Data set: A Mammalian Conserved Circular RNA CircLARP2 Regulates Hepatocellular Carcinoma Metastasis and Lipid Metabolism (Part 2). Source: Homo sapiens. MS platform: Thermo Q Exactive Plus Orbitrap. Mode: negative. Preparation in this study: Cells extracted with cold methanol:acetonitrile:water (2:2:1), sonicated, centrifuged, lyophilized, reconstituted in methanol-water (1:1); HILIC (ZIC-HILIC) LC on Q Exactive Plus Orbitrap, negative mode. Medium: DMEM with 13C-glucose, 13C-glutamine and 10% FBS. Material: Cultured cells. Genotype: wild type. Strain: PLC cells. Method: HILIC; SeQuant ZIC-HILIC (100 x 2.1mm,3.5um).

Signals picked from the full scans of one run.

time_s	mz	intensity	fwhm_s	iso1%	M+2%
36	594.842	1.8e6	1	-	-
36	526.855	1.4e6	1	-	-
36	648.853	1.2e6	1	-	-
36	104.954	2.5e6	1	-	-
36	220.871	2.5e6	1	-	-
36	218.874	2.5e6	1	-	-
36	132.868	1.9e7	2	-	-
36	136.863	5.4e6	2	-	-
36	210.842	4.3e6	1	-	-
36	208.845	3.5e6	1	-	-
36	502.632	2.5e6	1	-	-
36	444.674	2.3e6	1	-	-
36	442.677	1.9e6	1	-	-
36	500.635	1.9e6	1	-	-
36	560.591	1.8e6	1	-	-
36	504.630	1.7e6	1	-	-
36	562.588	1.7e6	1	-	-
36	446.671	1.5e6	1	-	-
36	167.836	1.4e6	1	-	-
36	348.917	1.4e6	1	-	-
36	208.037	1.3e6	2	-	-
36	406.876	1.3e6	1	-	-
36	151.062	5.0e7	2	-	-
36	134.865	1.9e7	2	-	-
36	268.801	1.8e7	1	-	-
36	231.003	1.2e7	2	-	-
36	270.798	1.1e7	1	-	-
36	266.804	1.1e7	1	-	-
36	209.021	1.0e7	2	-	-
36	168.043	1.0e7	3	4	-
36	149.056	8.8e6	3	-	-
36	133.052	7.5e6	3	-	-
36	136.043	6.9e6	3	-	-
36	150.078	6.3e6	2	-	-
36	150.059	6.1e6	3	-	-
36	215.033	5.6e6	2	6	32
36	146.046	5.2e6	3	-	-
36	288.962	4.6e6	1	-	-
36	124.007	4.6e6	3	-	-
36	152.883	4.5e6	1	-	-
